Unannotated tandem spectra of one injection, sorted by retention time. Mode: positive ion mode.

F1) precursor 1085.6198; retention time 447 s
209.1225 (3); 267.1232 (4); 433.1855 (3); 591.2603 (3)
607.2573 (13); 608.2520 (7); 609.2689 (100); 610.2712 (37)
611.2779 (11); 623.2493 (61); 624.2544 (26); 625.2579 (9)

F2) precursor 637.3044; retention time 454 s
337.0250 (25); 479.2415 (17); 493.2566 (9); 525.1823 (9)
537.2496 (10); 547.2320 (11); 551.2673 (20); 552.2714 (100)
553.2722 (30); 575.2620 (9); 579.2578 (20); 581.2404 (21)
607.2562 (15); 635.2853 (24)

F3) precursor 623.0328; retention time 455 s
289.9462 (10); 331.9538 (9); 351.9605 (7); 393.9711 (19)
413.9767 (13); 415.9723 (16); 455.9873 (20); 475.9951 (21)
477.9886 (40); 536.2434 (21); 540.0059 (95); 541.0120 (12)
558.0168 (35); 623.0315 (100)

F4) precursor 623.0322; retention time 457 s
289.9429 (7); 331.9543 (11); 351.9604 (10); 393.9709 (25)
413.9768 (16); 415.9729 (11); 455.9892 (18); 457.9837 (6)
475.9936 (23); 477.9883 (39); 540.0062 (100); 541.0071 (10)
558.0160 (32); 623.0319 (87)

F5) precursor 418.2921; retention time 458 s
107.0883 (9); 109.1019 (9); 135.1145 (9); 165.0686 (7)
173.1380 (6); 180.0892 (9); 193.0830 (7); 304.1558 (11)
306.1644 (13); 388.8209 (6); 401.3966 (8); 416.2857 (14)
416.3924 (7); 418.2941 (100)

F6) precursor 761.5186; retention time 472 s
125.0962 (3); 171.1020 (4); 184.0739 (100); 185.0776 (7)
189.1127 (17); 297.1350 (3); 315.1490 (5); 411.3651 (33)
412.3689 (11); 429.3752 (42); 430.3795 (13)

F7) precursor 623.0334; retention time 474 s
331.9553 (11); 393.9729 (22); 413.9788 (14); 415.9748 (12)
455.9909 (19); 475.9959 (21); 477.9909 (42); 540.0096 (94)
541.0152 (13); 558.0200 (32); 561.2529 (11); 562.2581 (9)
621.2806 (15); 623.0375 (100)

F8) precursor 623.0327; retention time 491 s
289.9414 (7); 331.9542 (11); 351.9577 (6); 353.9549 (6)
393.9689 (22); 413.9771 (13); 415.9729 (14); 455.9866 (18)
475.9951 (21); 477.9889 (35); 540.0059 (94); 541.0051 (12)
558.0153 (30); 623.0311 (100)

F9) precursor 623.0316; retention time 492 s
289.9413 (5); 331.9533 (14); 351.9586 (7); 393.9705 (22)
413.9760 (12); 415.9738 (15); 455.9883 (18); 457.9846 (7)
475.9924 (19); 477.9878 (39); 540.0063 (99); 541.0103 (12)
558.0173 (34); 623.0329 (100)

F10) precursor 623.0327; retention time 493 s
289.9444 (7); 331.9550 (10); 351.9600 (8); 393.9698 (23)
413.9770 (16); 415.9730 (15); 455.9879 (24); 457.9839 (6)
475.9942 (24); 477.9906 (40); 540.0065 (100); 541.0099 (13)
558.0164 (33); 623.0326 (92)

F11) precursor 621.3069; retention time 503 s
331.9547 (10); 351.9608 (9); 393.9707 (20); 413.9784 (12)
415.9722 (14); 455.9870 (18); 475.9930 (20); 477.9894 (35)
540.0054 (100); 541.0078 (12); 558.0164 (30); 561.2838 (28)
562.2883 (10); 621.3058 (65)

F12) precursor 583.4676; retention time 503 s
125.0973 (20); 132.1018 (18); 189.0891 (34); 236.1288 (97)
237.1354 (16); 238.1069 (92); 239.1088 (19); 254.1385 (70)
294.1738 (14); 425.3441 (24); 426.3447 (21); 457.3661 (100)
458.3722 (59); 558.0148 (22)

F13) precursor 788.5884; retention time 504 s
155.1057 (6); 164.1056 (7); 168.1004 (5); 182.1161 (11)
184.0732 (75); 185.0757 (7); 200.1271 (7); 208.0973 (5)
210.1120 (44); 211.1163 (6); 228.1235 (100); 229.1252 (11)
393.2957 (5); 593.2724 (7)

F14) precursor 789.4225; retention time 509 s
123.1188 (3); 184.0730 (100); 185.0750 (5); 274.2559 (5)
275.2364 (5); 533.2526 (5); 534.2571 (4); 573.4896 (6)
592.2700 (5); 593.2766 (14); 594.2729 (4); 729.4090 (5)
757.3884 (4); 789.4245 (42)

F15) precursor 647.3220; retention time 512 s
235.1355 (5); 263.1319 (5); 459.2205 (8); 519.2391 (5)
532.2484 (5); 533.2535 (22); 534.2593 (6); 587.3029 (13)
588.3035 (4); 592.2636 (34); 593.2728 (33); 594.2770 (10)
645.4912 (18); 647.3200 (100)

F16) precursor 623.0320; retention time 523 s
289.9437 (6); 331.9527 (9); 351.9590 (8); 393.9706 (22)
413.9774 (15); 415.9736 (14); 455.9871 (17); 457.9823 (7)
475.9938 (21); 477.9902 (34); 540.0057 (100); 541.0096 (10)
558.0170 (29); 623.0321 (99)

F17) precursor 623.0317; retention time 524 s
289.9438 (8); 331.9547 (11); 351.9591 (7); 393.9690 (20)
413.9777 (14); 415.9716 (14); 455.9876 (19); 457.9851 (7)
475.9942 (23); 477.9885 (41); 540.0065 (100); 541.0099 (12)
558.0177 (34); 623.0319 (96)

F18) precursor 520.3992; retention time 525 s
149.0983 (9); 163.1101 (5); 190.1225 (14); 191.1055 (24)
208.1311 (6); 209.1160 (9); 232.1334 (13); 250.1435 (100)
251.1480 (14); 278.1372 (19); 296.1492 (20); 408.2733 (11)
520.3987 (19)

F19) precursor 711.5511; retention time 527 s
244.1334 (8); 259.2417 (18); 262.1408 (7); 272.2574 (15)
276.2687 (100); 277.2704 (26); 280.1554 (7); 290.1387 (12)
294.2762 (11); 308.1494 (80); 309.1507 (13); 326.1601 (9)
368.3196 (9); 530.4915 (14)

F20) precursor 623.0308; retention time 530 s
264.1227 (8); 289.9427 (6); 331.9533 (10); 351.9590 (11)
393.9702 (23); 413.9761 (15); 415.9725 (16); 455.9882 (20)
475.9938 (22); 477.9889 (38); 540.0070 (98); 541.0106 (11)
558.0175 (30); 623.0322 (100)

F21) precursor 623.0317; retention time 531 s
289.9442 (6); 331.9543 (10); 351.9608 (8); 393.9709 (19)
413.9778 (12); 415.9721 (12); 455.9883 (18); 457.9837 (6)
475.9941 (21); 477.9895 (37); 540.0063 (89); 541.0100 (11)
558.0182 (29); 623.0325 (100)

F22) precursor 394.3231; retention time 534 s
133.1045 (19); 157.1026 (24); 173.0963 (32); 195.1195 (33)
197.1333 (15); 209.1317 (28); 210.1388 (31); 211.1479 (17)
223.1485 (20); 235.1518 (26); 249.1627 (39); 250.1730 (15)
251.1796 (100); 252.1848 (19)

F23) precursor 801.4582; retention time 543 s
184.0728 (4); 459.2184 (5); 472.1496 (6); 492.1779 (20)
493.1851 (6); 522.1838 (3); 533.2534 (39); 534.2570 (15)
592.2693 (34); 593.2739 (100); 594.2783 (33); 595.2839 (6)
799.5328 (6); 801.4611 (50)

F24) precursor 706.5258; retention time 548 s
165.0946 (12); 181.1197 (13); 262.1440 (14); 288.1124 (9)
306.1311 (12); 324.1398 (15); 436.2655 (19); 438.2795 (13)
439.3638 (12); 482.2758 (33); 483.2757 (17); 594.3997 (77)
595.4099 (19); 706.5237 (100)

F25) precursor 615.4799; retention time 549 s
177.0884 (100); 178.0895 (11); 193.1189 (35); 194.1223 (6)
309.2035 (15); 337.2351 (22); 338.2360 (3); 469.3456 (8)

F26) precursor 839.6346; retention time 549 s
288.1614 (11); 316.1532 (17); 323.1083 (10); 334.1646 (13)
344.1458 (13); 360.1490 (21); 362.1590 (100); 363.1613 (16)
380.1720 (56); 381.1755 (13); 436.2328 (35); 437.2347 (9)
738.5469 (9); 839.6285 (10)

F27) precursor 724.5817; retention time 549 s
107.0845 (14); 165.0944 (26); 277.1811 (20); 279.1391 (17)
335.1938 (100); 336.1978 (30); 343.1307 (14); 353.2032 (23)
391.2583 (43); 437.3400 (13); 465.3302 (73); 466.3282 (24)
595.4673 (30); 679.5226 (41)

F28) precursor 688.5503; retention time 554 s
135.1163 (7); 163.1097 (10); 181.1217 (100); 183.1379 (12)
264.2675 (12); 265.2686 (10); 282.2782 (24); 283.2805 (13)
300.2914 (9); 301.1795 (36); 301.2930 (10); 302.1823 (9)
319.1911 (10); 667.6464 (12)

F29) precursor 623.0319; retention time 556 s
289.9451 (7); 331.9518 (13); 351.9601 (12); 393.9698 (21)
413.9777 (16); 415.9721 (17); 455.9899 (16); 457.9828 (7)
475.9930 (22); 477.9887 (44); 540.0054 (100); 541.0081 (9)
558.0170 (32); 623.0307 (96)

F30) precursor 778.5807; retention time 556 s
112.0160 (1); 121.1042 (1); 165.0986 (1); 173.1344 (1)
184.0732 (8); 185.0766 (2); 202.0502 (1); 341.3110 (1)
348.2914 (1); 496.3290 (1); 566.2468 (1); 775.5524 (1)
776.5836 (1); 778.5808 (100)

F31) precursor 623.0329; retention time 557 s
289.9435 (6); 331.9540 (13); 351.9578 (9); 393.9710 (25)
413.9766 (20); 415.9741 (15); 455.9889 (23); 457.9839 (8)
475.9929 (23); 477.9889 (39); 540.0072 (100); 541.0123 (16)
558.0167 (32); 623.0323 (96)

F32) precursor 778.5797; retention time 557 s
107.0866 (1); 137.1337 (1); 149.1348 (1); 161.1323 (2)
165.0936 (1); 184.0737 (7); 185.0742 (1); 201.1729 (1)
348.2851 (1); 496.3236 (1); 565.2534 (1); 775.6122 (1)
776.5348 (1); 778.5800 (100)

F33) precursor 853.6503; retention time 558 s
242.1568 (7); 260.1642 (9); 270.1489 (11); 288.1587 (18)
306.1685 (20); 316.1564 (12); 332.1504 (9); 334.1654 (95)
335.1675 (16); 350.1584 (6); 352.1750 (100); 353.1773 (21)
464.3040 (13); 853.6441 (18)

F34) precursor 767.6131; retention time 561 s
195.0029 (49); 210.0762 (8); 244.1340 (11); 262.1435 (7)
290.1370 (13); 306.1323 (9); 308.1492 (100); 309.1519 (18)
326.1624 (9); 382.2235 (13); 424.2716 (12); 554.4087 (12)
666.5237 (16); 767.6105 (7)

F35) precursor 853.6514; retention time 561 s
288.1654 (22); 306.1736 (23); 308.1457 (24); 316.1549 (18)
332.1487 (26); 334.1673 (100); 335.1664 (24); 350.1686 (15)
352.1780 (79); 353.1808 (26); 366.2271 (15); 426.2504 (19)
538.3755 (16); 853.6487 (16)

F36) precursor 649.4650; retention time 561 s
167.0684 (11); 211.0616 (10); 213.0787 (80); 305.1694 (12)
363.1794 (11); 378.2943 (11); 423.1961 (12); 475.3069 (11)
477.3215 (21); 535.3293 (32); 587.4250 (11); 589.4390 (28)
647.4523 (100); 649.4620 (64)

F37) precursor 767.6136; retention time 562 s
195.0038 (37); 216.1366 (4); 244.1324 (8); 262.1458 (8)
272.1281 (5); 280.1544 (9); 281.1543 (3); 290.1400 (15)
306.1372 (3); 308.1496 (100); 309.1527 (12); 310.1565 (4)
326.1592 (11); 767.6135 (10)

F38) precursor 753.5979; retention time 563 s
175.1470 (17); 184.0733 (100); 250.1415 (38); 253.1092 (15)
276.2681 (27); 291.1912 (12); 292.2614 (20); 300.2942 (11)
310.2738 (14); 312.1399 (12); 411.3700 (16); 423.3557 (12)
690.5145 (12); 750.5334 (16)

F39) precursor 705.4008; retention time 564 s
159.1215 (5); 177.1230 (6); 181.1213 (6); 203.1099 (7)
437.2557 (5); 482.2779 (5); 575.2594 (8); 594.3940 (6)
635.4606 (13); 636.4766 (5); 645.3806 (19); 646.3849 (9)
703.4796 (5); 705.3992 (100)

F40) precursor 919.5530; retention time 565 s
533.2569 (22); 581.2300 (24); 592.2640 (25); 593.2766 (100)
594.2812 (27); 607.2523 (23); 609.2722 (20); 623.2485 (23)
641.2574 (28); 747.3702 (23); 901.5523 (20); 902.5464 (22)
917.5548 (25); 919.5516 (69)

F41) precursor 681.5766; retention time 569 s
163.1103 (6); 190.1208 (15); 192.1411 (14); 218.1172 (5)
236.1253 (7); 254.1416 (5); 262.1086 (10); 264.1230 (100)
264.2703 (6); 265.1270 (8); 282.1333 (41); 282.2851 (5)
283.1340 (5); 578.4366 (4)

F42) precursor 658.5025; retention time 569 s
165.0946 (3); 181.0853 (2); 191.1874 (2); 227.0925 (4)
264.1307 (3); 304.1120 (2); 322.1256 (5); 434.2505 (11)
435.2614 (2); 546.3765 (37); 547.3798 (13); 548.3821 (3)
656.4745 (4); 658.4996 (100)

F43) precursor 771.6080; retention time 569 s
182.0817 (18); 184.0735 (13); 195.0018 (59); 210.0761 (37)
228.0866 (18); 270.1000 (13); 382.2203 (62); 383.2239 (20)
424.2662 (17); 442.2773 (12); 512.3579 (20); 554.4058 (30)
666.5294 (100); 667.5306 (39)

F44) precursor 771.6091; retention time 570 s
182.0807 (42); 184.0736 (17); 195.0048 (60); 210.0759 (18)
211.0608 (17); 228.0861 (89); 312.2173 (29); 382.2202 (30)
424.2676 (18); 442.2814 (17); 554.4031 (51); 666.5284 (100)
667.5347 (52); 668.5526 (16)

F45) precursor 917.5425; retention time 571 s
520.2448 (46); 579.2249 (56); 591.2515 (31); 592.2661 (65)
593.2753 (100); 594.2772 (38); 607.2574 (35); 623.2510 (64)
639.2504 (70); 659.3669 (32); 899.5360 (36); 901.5612 (29)
915.5941 (97); 917.5378 (56)

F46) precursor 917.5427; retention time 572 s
520.2458 (41); 533.2538 (28); 551.2633 (23); 591.2601 (32)
592.2677 (52); 593.2737 (100); 594.2868 (32); 623.2491 (44)
641.2284 (21); 705.3262 (63); 773.4256 (42); 774.4304 (28)
901.5490 (29); 917.5500 (49)

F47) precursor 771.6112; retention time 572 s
182.0810 (34); 184.0729 (27); 195.0028 (100); 200.0929 (26)
228.0852 (58); 276.2666 (61); 290.2849 (50); 340.2115 (37)
396.2772 (24); 424.2743 (24); 442.2792 (24); 554.4024 (40)
666.5283 (100); 667.5353 (33)

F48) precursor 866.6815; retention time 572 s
305.1487 (100); 306.1476 (23); 323.1611 (66); 417.2755 (37)
435.2861 (84); 436.2908 (29); 449.3055 (20); 477.2937 (20)
547.4107 (41); 565.4203 (34); 607.4300 (61); 608.4362 (22)
649.4735 (21); 761.6033 (42)

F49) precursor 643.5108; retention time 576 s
177.0882 (100); 178.0905 (6); 193.1194 (45); 194.1203 (5)
265.1764 (3); 337.2354 (37); 338.2373 (5); 353.2653 (6)
497.3776 (11); 498.3823 (3)

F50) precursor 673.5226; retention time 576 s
165.0891 (24); 177.0879 (100); 178.0903 (9); 181.1200 (12)
193.1198 (45); 217.1969 (6); 265.1743 (33); 337.2346 (35)
338.2356 (6); 425.3239 (6); 497.3796 (14); 498.3801 (5)
575.4969 (9); 576.5049 (6)

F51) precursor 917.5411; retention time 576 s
520.2422 (49); 579.2259 (32); 580.2298 (24); 591.2567 (23)
593.2743 (74); 594.2789 (26); 609.2737 (20); 623.2584 (22)
639.2494 (70); 640.2485 (29); 745.3647 (100); 746.3599 (60)
747.3734 (23); 917.5455 (79)

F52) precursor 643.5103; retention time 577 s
107.0850 (3); 177.0886 (100); 178.0911 (8); 179.0995 (4)
193.1200 (52); 194.1281 (3); 337.2344 (25); 353.2676 (4)
497.3774 (12)

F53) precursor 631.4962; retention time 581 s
362.1869 (5); 418.2502 (13); 474.3120 (100); 475.3161 (27)
476.3279 (5); 530.3766 (59); 531.3758 (17); 532.3868 (4)
586.4379 (37); 587.4434 (15); 588.4475 (6); 631.4873 (3)

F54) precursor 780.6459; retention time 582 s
251.1336 (8); 279.1335 (16); 363.2626 (8); 391.2573 (100)
392.2598 (29); 409.2707 (22); 410.2794 (8); 521.3969 (39)
522.3985 (16); 623.4595 (6); 651.5261 (7); 652.5251 (6)
735.5848 (19); 736.5945 (18)

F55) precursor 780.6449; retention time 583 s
184.0734 (32); 279.1391 (24); 297.1511 (22); 391.2577 (100)
392.2680 (31); 409.2689 (52); 411.3616 (11); 521.3972 (58)
539.4038 (17); 623.4520 (15); 651.5065 (13); 735.5830 (14)
736.5930 (15); 777.5634 (12)

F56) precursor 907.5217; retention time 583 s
541.2051 (11); 569.2020 (100); 570.2115 (25); 571.2040 (20)
594.2778 (14); 627.2748 (20); 628.2167 (22); 629.2250 (50)
630.2312 (22); 885.5541 (11); 886.5597 (12); 903.5597 (17)
904.5695 (23); 905.5763 (20)

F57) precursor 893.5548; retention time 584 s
362.1616 (3); 380.1718 (9); 436.2343 (4); 539.2424 (100)
540.2434 (35); 541.2467 (5); 615.2594 (14); 616.2629 (9)
893.5529 (13)

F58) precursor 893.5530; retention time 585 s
362.1572 (5); 380.1733 (5); 539.2424 (100); 540.2463 (39)
541.2465 (8); 615.2598 (18); 616.2612 (6); 893.5590 (14)

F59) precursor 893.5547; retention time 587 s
362.1624 (4); 380.1696 (4); 539.2413 (100); 540.2446 (38)
541.2485 (7); 615.2562 (16); 616.2617 (5); 893.5518 (11)

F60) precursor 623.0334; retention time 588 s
290.9398 (7); 331.9555 (8); 351.9564 (10); 354.9407 (9)
371.9615 (10); 393.9641 (15); 413.9762 (13); 415.9792 (11)
455.9850 (11); 475.9929 (26); 477.9885 (44); 540.0057 (100)
558.0164 (20); 623.0317 (80)

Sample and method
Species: Atta texana
Mass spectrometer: maXis
Sample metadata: extract: dichloromethane-methanol (2:1); method: C18 reversed phase LC, maXis Q-TOF, ESI positive; setting: fungus garden layer A; material: fungus garden
Project: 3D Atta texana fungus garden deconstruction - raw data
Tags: Atta texana, Fungus-growing Atta texana
